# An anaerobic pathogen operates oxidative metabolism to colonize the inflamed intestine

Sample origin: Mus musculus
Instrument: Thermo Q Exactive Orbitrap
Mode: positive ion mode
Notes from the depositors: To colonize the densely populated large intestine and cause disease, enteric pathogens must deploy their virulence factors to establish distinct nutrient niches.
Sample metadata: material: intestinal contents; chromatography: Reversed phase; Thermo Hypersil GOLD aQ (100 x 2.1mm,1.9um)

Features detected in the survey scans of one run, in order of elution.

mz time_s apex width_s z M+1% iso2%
234.0974 64 8.6e5 2 - - -
666.2453 64 8.5e5 2 - - -
286.6919 64 8.4e5 3 - - -
362.1306 64 8.4e5 2 - - -
198.0973 64 8.7e6 3 - - -
229.1296 64 7.0e6 3 1 11 -
374.1656 64 4.5e6 3 1 14 -
133.0738 64 2.6e6 3 - - -
684.2558 64 2.4e6 3 1 28 -
317.2183 64 2.0e6 2 - - -
127.0390 64 1.6e6 3 - - -
335.1196 64 1.5e6 3 - - -
489.1929 64 1.3e6 3 - - -
303.2027 64 1.3e6 3 - - -
343.1234 64 1.3e6 4 - - -
159.1129 64 1.2e6 2 - - -
357.1392 64 1.0e6 3 - - -
336.1036 64 9.7e5 3 - - -
363.1873 64 9.4e5 4 - - -
174.1183 64 9.2e5 2 - - -
260.0532 64 8.2e5 5 - - -
276.1191 64 8.6e6 3 - - -
231.1453 64 7.3e6 2 1 15 -
175.0715 64 6.6e6 3 - - -
287.1350 64 4.8e6 2 - - -
212.1129 64 4.6e6 4 - - -
376.1461 64 3.6e6 3 - - -
328.1060 64 3.4e6 3 1 13 -
434.1869 64 3.2e6 3 - - -
203.1027 64 2.9e6 3 - - -
245.1358 64 2.9e6 2 - - -
494.2093 64 2.8e6 3 - - -
163.0601 64 2.7e6 3 - - -
218.1137 64 2.4e6 2 - - -
301.1506 64 2.3e6 4 - - -
195.0864 64 2.2e6 4 - - -
281.0802 64 2.1e6 3 - - -
218.1249 64 2.0e6 2 - - -
85.0289 64 1.7e6 3 - - -
577.2087 64 1.7e6 2 - - -
347.2289 64 1.5e6 2 - - -
261.1084 64 1.5e6 6 - - -
97.0286 64 1.5e6 4 - - -
302.1347 64 1.5e6 3 - - -
377.1666 64 1.4e6 3 - - -
407.1773 64 1.4e6 3 - - -
214.1299 64 1.4e6 2 - - -
244.1293 64 1.3e6 3 - - -
563.1933 64 1.2e6 3 - - -
506.2089 64 1.1e6 5 - - -
445.2405 64 1.0e6 3 - - -
305.1092 64 9.8e5 2 - - -
524.2081 64 9.3e5 3 - - -
487.1658 64 9.0e5 3 - - -
604.2196 64 9.0e5 2 - - -
450.1467 64 8.7e5 5 - - -
323.1451 64 8.6e5 4 - - -
319.1248 65 6.7e6 4 1 12 -
249.1558 65 6.5e6 2 1 10 -
377.1302 65 6.2e6 6 1 18 -
458.1869 65 4.0e6 2 1 14 -
249.0718 65 3.9e6 4 - - -
249.1082 65 3.6e6 6 - - -
246.1085 65 3.1e6 5 - - -
202.0711 65 2.7e6 2 - - -
184.0640 65 2.6e6 3 - - -
244.0792 65 2.4e6 4 - - -
260.1242 65 2.4e6 4 - - -
369.1503 65 2.4e6 3 - - -
492.1926 65 2.3e6 4 - - -
335.1560 65 2.3e6 3 - - -
363.1146 65 2.0e6 3 - - -
306.0932 65 1.9e6 4 - - -
245.1133 65 1.8e6 7 - - -
359.1673 65 1.6e6 2 - - -
462.2195 65 1.5e6 3 - - -
605.2035 65 1.5e6 3 - - -
351.1762 65 1.4e6 3 - - -
322.1431 65 1.3e6 3 - - -
109.0284 65 1.3e6 3 - - -
416.1773 65 1.3e6 3 - - -
406.2119 65 1.3e6 2 - - -
255.0975 65 1.2e6 3 - - -
353.1555 65 1.1e6 3 - - -
144.0656 65 1.1e6 4 - - -
208.6527 65 9.6e5 4 - - -
272.0877 65 9.4e5 3 - - -
620.2393 65 8.5e5 2 - - -
161.0922 65 7.2e6 2 1 8 -
104.0707 65 6.4e6 4 - - -
269.1132 65 5.1e6 3 - - -
162.0762 65 3.7e6 4 - - -
329.1568 65 2.2e6 3 - - -
359.1561 65 2.0e6 4 - - -
375.2238 65 1.5e6 2 - - -
310.1762 65 1.5e6 2 - - -
174.1126 65 1.4e6 3 - - -
346.1345 65 1.1e6 4 - - -
505.1762 65 9.5e5 4 - - -
126.0662 65 8.3e5 2 - - -
